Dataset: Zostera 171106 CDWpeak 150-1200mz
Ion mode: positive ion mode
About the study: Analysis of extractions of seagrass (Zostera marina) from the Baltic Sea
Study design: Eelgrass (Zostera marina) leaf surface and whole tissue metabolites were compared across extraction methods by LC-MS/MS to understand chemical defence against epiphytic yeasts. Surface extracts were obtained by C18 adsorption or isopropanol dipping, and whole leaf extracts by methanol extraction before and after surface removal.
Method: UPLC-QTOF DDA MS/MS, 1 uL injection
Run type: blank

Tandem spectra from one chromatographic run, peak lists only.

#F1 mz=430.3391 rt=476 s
311.2949 : 100
312.2990 : 18

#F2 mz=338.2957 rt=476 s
163.1440 : 4
240.2326 : 6
301.0754 : 100
301.1324 : 9
301.1461 : 21
303.3014 : 13
303.3148 : 13
304.3066 : 5
321.3068 : 9
321.3203 : 22

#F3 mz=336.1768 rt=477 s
163.1471 : 15
209.1920 : 9
212.2047 : 9
215.8932 : 11
221.2267 : 9
303.3041 : 56
304.3143 : 13
321.3172 : 100
322.3135 : 21
322.3231 : 12

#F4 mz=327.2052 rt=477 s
243.8846 : 41
244.8818 : 23
245.8781 : 100
247.8802 : 24
285.1017 : 54
285.1711 : 35

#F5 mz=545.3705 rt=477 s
410.3847 : 10
446.3570 : 100
447.3407 : 11
447.3633 : 30
448.3520 : 27
448.3694 : 14
486.3799 : 27
486.3980 : 23
487.3889 : 21
488.3882 : 17

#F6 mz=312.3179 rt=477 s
273.1841 : 60
273.2009 : 43
275.2235 : 30
294.2468 : 30
296.2011 : 100
297.2014 : 28
312.3192 : 87

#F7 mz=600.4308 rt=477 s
215.1294 : 100
311.2827 : 25
311.2958 : 98
312.2929 : 13
312.3067 : 11
313.2912 : 4
339.1893 : 3
353.2723 : 4
424.2227 : 3
447.2281 : 5

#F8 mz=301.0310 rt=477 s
184.1284 : 43
217.8947 : 51
221.8943 : 57
223.1020 : 61
227.2112 : 36
261.2370 : 97
263.2024 : 61
283.2008 : 41
286.2190 : 100
287.2189 : 39

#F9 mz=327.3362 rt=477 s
243.8832 : 28
244.8834 : 16
245.8818 : 100
285.1668 : 29

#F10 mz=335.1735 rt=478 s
163.1476 : 31
170.1523 : 13
184.1692 : 12
205.1967 : 19
209.2008 : 26
215.8845 : 13
295.2510 : 14
303.3081 : 100
321.3159 : 99
322.3194 : 17

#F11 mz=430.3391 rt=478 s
311.2945 : 100
312.2988 : 16

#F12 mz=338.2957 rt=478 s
177.1642 : 6
191.1818 : 4
205.1969 : 4
259.1018 : 3
268.2628 : 3
296.2973 : 4
301.0756 : 100
301.1425 : 22
303.3063 : 26
321.3180 : 25

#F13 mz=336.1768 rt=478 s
163.1509 : 13
184.1783 : 8
257.1057 : 9
298.3506 : 8
299.1101 : 8
303.3008 : 61
304.3049 : 15
317.2406 : 8
321.3160 : 100
322.3207 : 9

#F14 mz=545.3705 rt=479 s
410.3739 : 11
446.3563 : 100
447.3443 : 4
447.3596 : 11
448.3343 : 5
448.3601 : 25
448.3735 : 15
486.3890 : 63
487.3930 : 25
488.3898 : 22

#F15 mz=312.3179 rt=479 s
229.1119 : 21
231.8497 : 35
240.7639 : 25
268.2571 : 21
270.8624 : 25
271.2421 : 22
296.2032 : 100
296.3229 : 46
297.2436 : 24
305.7796 : 21

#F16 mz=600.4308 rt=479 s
171.1425 : 11
215.1267 : 42
283.2664 : 25
311.1297 : 12
311.2923 : 100
311.3039 : 23
312.2958 : 13
382.3450 : 11
554.3990 : 13
563.2096 : 11

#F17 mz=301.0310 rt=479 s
161.1323 : 39
191.1816 : 42
217.8865 : 51
259.2276 : 38
260.8943 : 49
263.0576 : 45
263.1325 : 40
282.2808 : 100
285.2190 : 39
286.2211 : 72

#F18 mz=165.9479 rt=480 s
165.0669 : 2
165.0842 : 1
165.0954 : 1
165.1233 : 1
165.1299 : 1
165.9817 : 100
166.0876 : 1
166.1194 : 1

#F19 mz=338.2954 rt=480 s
257.1054 : 8
259.1035 : 4
298.1318 : 3
301.0752 : 29
301.1407 : 100
303.3069 : 6
321.3155 : 5

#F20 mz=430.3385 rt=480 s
311.2941 : 100
312.2990 : 16

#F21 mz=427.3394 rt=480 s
309.2798 : 5
311.2944 : 31
312.2973 : 4
324.3260 : 100
325.3296 : 19

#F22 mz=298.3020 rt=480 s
215.8865 : 38
216.9996 : 31
217.9670 : 97
245.0799 : 58
245.0901 : 26
256.2629 : 100
279.2375 : 52

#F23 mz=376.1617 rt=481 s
173.0145 : 6
255.1034 : 8
257.1061 : 100
298.1168 : 8
298.1335 : 46
316.2316 : 8
316.2479 : 6
337.1793 : 14
339.1695 : 9
358.2587 : 9

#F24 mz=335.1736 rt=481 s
163.1526 : 19
170.1561 : 16
191.1805 : 17
257.1068 : 45
281.0545 : 22
298.1232 : 17
303.3042 : 100
304.3080 : 19
321.3190 : 93
335.1748 : 18

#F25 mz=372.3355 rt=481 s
266.9946 : 5
267.0065 : 4
268.2689 : 11
269.2734 : 4
336.3636 : 9
354.3741 : 100
355.0745 : 8
355.3745 : 18
356.0760 : 5

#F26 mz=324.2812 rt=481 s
229.1044 : 15
243.8841 : 11
284.1683 : 5
285.1668 : 100
286.1708 : 11

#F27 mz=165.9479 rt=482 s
165.0675 : 2
165.1316 : 2
165.1691 : 1
165.9822 : 100
166.0795 : 1
166.1265 : 1

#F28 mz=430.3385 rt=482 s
274.0281 : 6
311.2951 : 100
312.2993 : 16

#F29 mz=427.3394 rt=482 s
309.2719 : 4
309.2861 : 9
310.2862 : 4
311.2950 : 100
312.2978 : 11
324.3256 : 69
325.3308 : 13

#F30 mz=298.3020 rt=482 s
215.8880 : 46
215.9007 : 16
256.2608 : 30
261.1704 : 77
281.0499 : 100
282.0531 : 42
283.0542 : 18

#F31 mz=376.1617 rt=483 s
223.0869 : 39
257.0994 : 64
280.2648 : 41
316.2451 : 100
322.2736 : 41
335.2254 : 44
337.1113 : 48
337.1688 : 53
337.1839 : 46
338.3406 : 45

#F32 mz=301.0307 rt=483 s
217.9664 : 5
219.1192 : 6
219.1302 : 16
233.1360 : 8
245.0799 : 11
261.1707 : 100
262.1725 : 20
263.1794 : 5
282.0493 : 8
286.2210 : 9

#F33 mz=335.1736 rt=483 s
177.1637 : 12
205.1956 : 17
254.2486 : 12
281.0528 : 16
282.2875 : 12
303.3048 : 100
304.3103 : 11
321.3158 : 76
322.3240 : 10
335.1737 : 21

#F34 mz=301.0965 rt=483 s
219.1259 : 20
233.1425 : 13
245.0806 : 10
261.1710 : 100
262.1694 : 24
262.1881 : 7
263.1676 : 9
283.0523 : 8
286.2189 : 9
286.2296 : 11

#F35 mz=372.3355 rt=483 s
255.2333 : 37
268.2538 : 13
268.2681 : 44
269.2686 : 18
283.2646 : 13
337.3543 : 11
354.3735 : 100
355.0717 : 11
355.3772 : 28
358.2509 : 10

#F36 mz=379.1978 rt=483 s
257.1007 : 53
257.1134 : 48
267.1208 : 43
267.1350 : 43
327.1424 : 100
337.1671 : 94
338.1816 : 49
339.1573 : 45
339.1862 : 48
340.3681 : 84

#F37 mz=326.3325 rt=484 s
155.0296 : 5
215.8895 : 6
229.1039 : 7
243.8847 : 62
244.8856 : 8
245.8795 : 22
285.1026 : 11
285.1670 : 100
286.1633 : 6
286.1759 : 9

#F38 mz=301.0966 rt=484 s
191.0924 : 12
203.1129 : 6
217.8769 : 6
219.1249 : 21
233.1328 : 8
233.1474 : 21
234.1434 : 7
261.1687 : 100
262.1755 : 34
286.2199 : 6

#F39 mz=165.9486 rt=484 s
165.0614 : 1
165.0678 : 2
165.0762 : 1
165.1245 : 2
165.1362 : 1
165.9825 : 100
166.0672 : 1
166.0794 : 1
166.0889 : 1
166.1264 : 1

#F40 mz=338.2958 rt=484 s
205.1978 : 3
301.0759 : 100
301.1418 : 62
303.2900 : 5
303.3077 : 18
321.3144 : 22

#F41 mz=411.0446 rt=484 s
172.0185 : 6
207.1366 : 9
329.1400 : 9
352.3432 : 7
352.3674 : 20
371.1640 : 38
371.1855 : 16
373.1205 : 20
394.4045 : 13
396.4225 : 100

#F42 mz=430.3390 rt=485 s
311.2943 : 100
312.2941 : 10
312.3055 : 8

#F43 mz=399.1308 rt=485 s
283.2626 : 100
284.2669 : 8
296.2959 : 5
311.3003 : 9
312.3003 : 3
357.1508 : 13
382.4058 : 6

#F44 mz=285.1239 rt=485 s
204.9846 : 42
215.8867 : 35
217.8914 : 28
240.2363 : 57
243.1410 : 73
243.8811 : 100
243.8925 : 57
245.8605 : 28
245.8768 : 38
245.8890 : 35

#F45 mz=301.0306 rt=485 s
181.0557 : 58
217.8947 : 71
220.1731 : 80
233.1345 : 100
255.1992 : 58
262.2237 : 66
263.2646 : 58
282.2752 : 56
284.2827 : 65
286.2171 : 56

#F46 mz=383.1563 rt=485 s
302.0768 : 7
324.3282 : 63
325.3364 : 8
338.3856 : 8
341.2091 : 6
343.1512 : 8
366.3747 : 40
367.3720 : 7
368.3916 : 100
369.3947 : 10

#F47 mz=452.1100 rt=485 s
157.1213 : 21
219.2146 : 29
237.2169 : 17
301.1385 : 17
333.1805 : 32
371.1539 : 57
371.1700 : 100
372.1580 : 18
413.2687 : 57
413.2861 : 28

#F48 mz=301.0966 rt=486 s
212.2367 : 34
230.0691 : 33
242.1284 : 36
245.0703 : 35
255.2070 : 31
261.2401 : 100
262.2281 : 38
282.1776 : 29
282.2764 : 33
286.2200 : 63

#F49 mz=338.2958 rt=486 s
301.0765 : 100
301.1414 : 18
303.3058 : 16
304.3125 : 4
321.3132 : 24
322.3191 : 5

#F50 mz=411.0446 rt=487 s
350.3851 : 9
352.3557 : 14
353.3606 : 9
371.1605 : 21
371.1738 : 9
372.1687 : 13
373.1208 : 11
378.4079 : 9
394.4185 : 8
396.4229 : 100

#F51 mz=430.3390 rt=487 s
311.2947 : 100
312.2993 : 18

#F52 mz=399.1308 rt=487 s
281.2501 : 4
283.2635 : 100
284.2664 : 4
296.2874 : 4
311.3002 : 7
357.1470 : 13
382.3990 : 7

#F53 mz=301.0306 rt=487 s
152.0542 : 33
217.8852 : 44
221.9155 : 34
222.8492 : 37
225.0816 : 34
262.1507 : 39
262.2714 : 83
286.2083 : 100
286.2216 : 100
286.2416 : 33

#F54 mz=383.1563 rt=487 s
324.3254 : 30
325.3306 : 5
338.3764 : 14
343.1492 : 81
344.1542 : 20
345.1436 : 5
350.3774 : 9
366.3757 : 41
367.3754 : 9
368.3897 : 100

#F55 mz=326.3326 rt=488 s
215.8897 : 10
243.8840 : 100
244.8832 : 13
245.8802 : 34
246.8813 : 5
285.0971 : 8
285.1057 : 13
285.1635 : 7
285.1756 : 5

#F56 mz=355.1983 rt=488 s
175.1299 : 75
254.8702 : 100
272.8773 : 98
317.2063 : 63

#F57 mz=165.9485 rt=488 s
164.9969 : 1
165.0711 : 2
165.0935 : 1
165.1262 : 1
165.1626 : 1
165.9821 : 100
166.0768 : 1
166.0842 : 1
166.0930 : 1
166.1671 : 1

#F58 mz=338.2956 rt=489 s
198.1880 : 5
301.0742 : 100
301.1415 : 7
303.3088 : 18
321.3182 : 26

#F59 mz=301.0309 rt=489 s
171.0738 : 100
212.2421 : 51
217.8820 : 52
219.8861 : 44
260.1936 : 51
260.2280 : 54
261.1442 : 37
262.2685 : 42
271.1602 : 46
286.2344 : 64

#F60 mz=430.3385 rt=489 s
311.2949 : 100
312.2971 : 17

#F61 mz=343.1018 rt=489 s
240.2330 : 23
301.0755 : 100
301.1404 : 13
301.1575 : 6
302.0781 : 28
302.1477 : 4
303.2527 : 7
303.2654 : 3

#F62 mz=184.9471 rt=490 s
160.1082 : 58
165.0950 : 88
166.0438 : 73
169.0421 : 100
169.0621 : 61
171.1116 : 61
174.0750 : 61

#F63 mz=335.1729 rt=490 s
163.1466 : 16
237.2200 : 11
247.2434 : 11
297.2246 : 19
297.2414 : 19
303.3060 : 79
304.3060 : 11
319.2949 : 11
321.3168 : 100
322.3218 : 12

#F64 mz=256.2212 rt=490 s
159.1228 : 56
197.1458 : 91
199.1137 : 50
214.2275 : 100
215.0705 : 53
215.8824 : 88
215.8907 : 53
235.1680 : 52
237.1410 : 65
241.2291 : 60

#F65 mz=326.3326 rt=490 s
243.8845 : 100
244.8857 : 16
245.8789 : 32
246.8758 : 5
285.1017 : 18
285.1676 : 6

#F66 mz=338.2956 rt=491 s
163.1469 : 3
279.2368 : 3
297.2391 : 5
301.0762 : 100
301.1390 : 6
303.3088 : 14
304.3118 : 10
321.3140 : 21
321.3319 : 5
322.3230 : 5

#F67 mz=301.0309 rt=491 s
165.1043 : 21
192.9779 : 22
217.8852 : 39
219.1106 : 21
222.1635 : 21
249.1960 : 29
261.0424 : 26
261.1107 : 34
262.1896 : 24
286.2224 : 100

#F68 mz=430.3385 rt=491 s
310.2836 : 4
311.2953 : 100
312.2991 : 16

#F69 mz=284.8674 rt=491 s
215.8885 : 35
217.8831 : 23
217.8926 : 23
225.2290 : 29
240.2317 : 23
243.8737 : 24
243.8859 : 100
245.8759 : 29
245.8849 : 25
268.2729 : 36

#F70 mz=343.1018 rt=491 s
240.2305 : 17
283.2362 : 3
301.0754 : 100
301.1404 : 7
302.0781 : 23
303.0846 : 4

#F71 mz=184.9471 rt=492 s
155.1139 : 82
156.0022 : 53
159.0883 : 100
165.0574 : 61
166.0283 : 66
168.9801 : 55

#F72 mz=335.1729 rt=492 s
151.1478 : 10
163.1428 : 12
177.1651 : 23
209.0831 : 10
254.2517 : 21
275.1924 : 11
297.2371 : 17
303.3076 : 75
304.3062 : 11
321.3169 : 100

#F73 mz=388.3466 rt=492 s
296.3295 : 13
296.3418 : 5
339.3814 : 5
351.3880 : 6
369.3922 : 100
370.3979 : 12

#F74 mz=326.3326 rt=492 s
215.8913 : 11
243.8840 : 100
244.8865 : 15
245.8801 : 40
246.8796 : 7
285.1027 : 21
285.1682 : 7

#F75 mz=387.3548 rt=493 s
296.3305 : 3
338.3798 : 6
350.3787 : 7
368.3882 : 100
369.3927 : 31

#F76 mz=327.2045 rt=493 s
243.8838 : 48
244.8869 : 36
245.8800 : 100
246.8773 : 20
285.1009 : 37

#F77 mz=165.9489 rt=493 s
149.9881 : 100

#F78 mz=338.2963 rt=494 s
177.1596 : 3
297.2397 : 5
301.0756 : 100
301.1461 : 8
303.3042 : 11
321.3176 : 16

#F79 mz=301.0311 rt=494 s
179.1365 : 37
191.1870 : 31
223.1702 : 35
259.9081 : 32
261.1530 : 34
262.1462 : 26
262.2538 : 38
282.2937 : 33
283.1745 : 31
286.2238 : 100

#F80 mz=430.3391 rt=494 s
310.2830 : 4
311.2945 : 100
312.2998 : 11

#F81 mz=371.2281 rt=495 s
255.2348 : 43
259.0558 : 11
268.2575 : 35
268.2682 : 100
269.2671 : 24
283.2697 : 51
291.2279 : 10
291.8370 : 11
333.2434 : 20
338.3698 : 13

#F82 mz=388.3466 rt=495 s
296.3311 : 7
325.3689 : 3
339.3895 : 7
351.3826 : 10
369.3927 : 100
370.3946 : 12

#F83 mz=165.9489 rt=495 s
149.9870 : 100

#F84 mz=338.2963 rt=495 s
301.0753 : 100
301.1476 : 3
303.3020 : 6
303.3144 : 5
304.3143 : 4
321.3134 : 9
321.3286 : 6
322.3063 : 4
322.3243 : 5

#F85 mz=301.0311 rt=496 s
219.8807 : 40
221.9814 : 46
255.0953 : 63
260.1729 : 48
260.2690 : 57
261.2117 : 52
282.2805 : 65
283.2744 : 40
286.2141 : 100
286.2295 : 43

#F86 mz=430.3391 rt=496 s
311.2951 : 100
312.3001 : 18

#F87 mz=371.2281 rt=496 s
160.8630 : 20
254.2558 : 15
255.2303 : 28
259.0565 : 21
268.2482 : 15
268.2636 : 100
333.2023 : 14
333.2489 : 19
352.3905 : 20
354.3767 : 43

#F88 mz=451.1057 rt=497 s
163.1505 : 10
191.1836 : 9
219.2075 : 29
237.2239 : 19
360.2969 : 11
371.1624 : 100
372.1692 : 21
410.1235 : 10
413.2683 : 22
414.2708 : 12

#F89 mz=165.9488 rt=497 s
165.0661 : 1
165.0749 : 1
165.1297 : 1
165.9827 : 100
166.0854 : 1
166.0974 : 1
166.1357 : 1

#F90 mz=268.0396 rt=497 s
158.1561 : 15
186.9895 : 16
188.9833 : 11
194.0082 : 100
195.0092 : 10
196.0072 : 7
227.2446 : 7
228.0198 : 14
228.2326 : 47
229.2329 : 6

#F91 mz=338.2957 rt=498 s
301.0747 : 100
303.2986 : 5
303.3128 : 7
304.3112 : 3
321.3159 : 16
322.3193 : 6

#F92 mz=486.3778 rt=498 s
243.0462 : 4
366.1034 : 15
366.1172 : 9
367.1289 : 4
406.1355 : 10
407.1329 : 100
408.1284 : 92
426.4142 : 7
449.1431 : 15
450.4160 : 9

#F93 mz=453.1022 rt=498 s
219.2119 : 8
266.1796 : 8
320.1954 : 11
357.1421 : 15
357.1671 : 9
371.1652 : 100
372.1667 : 24
373.1406 : 8
389.2997 : 14
413.2693 : 45

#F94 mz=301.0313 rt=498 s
159.1189 : 60
200.9497 : 51
212.2342 : 57
217.8808 : 63
255.2196 : 77
286.2038 : 55
286.2173 : 68
286.2346 : 100
286.2461 : 59
287.2299 : 80

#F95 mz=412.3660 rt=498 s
297.2814 : 7
350.3749 : 10
371.1679 : 38
373.1211 : 46
394.4063 : 100
395.4102 : 23
396.3901 : 10
396.4232 : 90
397.4220 : 12
397.4375 : 10

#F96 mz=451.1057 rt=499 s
197.0498 : 13
219.2131 : 23
237.2229 : 20
331.1663 : 16
371.1666 : 100
372.1783 : 13
375.0173 : 15
410.1407 : 16
413.2502 : 13
413.2734 : 40

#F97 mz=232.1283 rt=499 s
150.9857 : 45
160.1094 : 37
174.1273 : 100
175.1503 : 32
190.0187 : 34
191.0199 : 61
192.0061 : 82
194.9803 : 47
195.0009 : 47
232.1313 : 37

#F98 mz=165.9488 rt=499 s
165.0729 : 1
165.1264 : 1
165.1359 : 1
165.9825 : 100
166.0815 : 1
166.1359 : 1

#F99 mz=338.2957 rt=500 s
297.2379 : 3
301.0758 : 100
301.1423 : 6
303.3045 : 7
304.3124 : 6
321.3078 : 8
321.3220 : 11

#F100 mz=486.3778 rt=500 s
350.2589 : 5
366.0992 : 10
367.1057 : 10
407.1325 : 100
408.0907 : 5
408.1185 : 42
408.1461 : 18
426.4119 : 5
449.1342 : 8
450.4107 : 12

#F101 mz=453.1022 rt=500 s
169.0506 : 39
220.2182 : 30
357.1372 : 19
357.1568 : 20
371.1467 : 24
371.1661 : 100
374.1321 : 19
413.2277 : 26
413.2548 : 57
413.2711 : 59

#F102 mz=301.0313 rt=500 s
159.1153 : 25
161.1482 : 25
173.1294 : 74
217.8796 : 31
257.2287 : 32
261.1134 : 22
263.1406 : 35
282.2775 : 25
283.2268 : 25
286.2207 : 100

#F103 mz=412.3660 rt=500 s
297.2818 : 12
350.3799 : 8
371.1664 : 24
372.1638 : 9
373.1208 : 39
375.1151 : 7
394.4094 : 45
395.4031 : 13
396.4222 : 100
397.4221 : 12

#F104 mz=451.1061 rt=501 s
153.0585 : 17
163.1490 : 24
181.1577 : 19
191.1832 : 22
210.1946 : 19
219.2104 : 74
237.2233 : 40
371.1669 : 100
410.1280 : 24
413.2692 : 49

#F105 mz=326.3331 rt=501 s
215.8920 : 12
243.8844 : 100
244.8866 : 14
245.8821 : 35
284.2952 : 5
285.1052 : 15
285.1732 : 6

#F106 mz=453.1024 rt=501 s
169.0480 : 17
220.2160 : 18
238.2222 : 21
285.2366 : 18
357.1486 : 30
358.1603 : 17
371.1642 : 100
371.1858 : 25
372.1563 : 21
413.2670 : 59

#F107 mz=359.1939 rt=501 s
319.2281 : 100

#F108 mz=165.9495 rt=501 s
149.9872 : 100
162.8606 : 48

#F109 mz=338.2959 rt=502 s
297.2423 : 3
301.0769 : 100
301.1400 : 5
303.2993 : 8
303.3130 : 7
304.3113 : 3
321.3102 : 7
321.3208 : 13
322.3157 : 4

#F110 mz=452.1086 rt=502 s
153.1264 : 34
159.0005 : 16
191.0406 : 19
191.1791 : 25
219.2059 : 27
235.1331 : 20
237.2182 : 33
369.0953 : 19
371.1689 : 100
413.2745 : 45

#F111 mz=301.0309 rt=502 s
159.1123 : 34
172.1288 : 29
173.1337 : 62
212.2284 : 43
259.2548 : 40
261.1895 : 34
262.0772 : 39
263.1569 : 36
285.2660 : 43
286.2201 : 100

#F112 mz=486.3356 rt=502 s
189.0444 : 14
287.1520 : 19
329.2314 : 10
350.2549 : 9
366.1077 : 27
367.1022 : 37
407.1327 : 100
408.1245 : 99
450.4116 : 26
451.4149 : 13

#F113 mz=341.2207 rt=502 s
240.2349 : 9
301.0750 : 100
301.1389 : 3
302.0789 : 17
303.0840 : 3

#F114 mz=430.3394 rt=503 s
311.2952 : 100
312.2981 : 20

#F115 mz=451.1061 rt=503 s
191.0327 : 41
219.2137 : 87
237.2204 : 41
288.1575 : 55
289.1491 : 52
335.2158 : 36
369.1056 : 68
371.1645 : 100
413.2595 : 63
417.3475 : 36

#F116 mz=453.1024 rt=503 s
237.2217 : 22
290.1535 : 28
333.1617 : 23
355.1548 : 30
357.1454 : 38
371.1625 : 100
372.1935 : 32
413.2390 : 44
413.2683 : 78
417.3439 : 33

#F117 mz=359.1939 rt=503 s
280.2665 : 100

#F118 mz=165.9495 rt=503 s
165.0480 : 1
165.0734 : 2
165.0868 : 1
165.0933 : 1
165.1268 : 1
165.9821 : 100
166.0508 : 1
166.0675 : 1
166.1198 : 1
166.1310 : 1
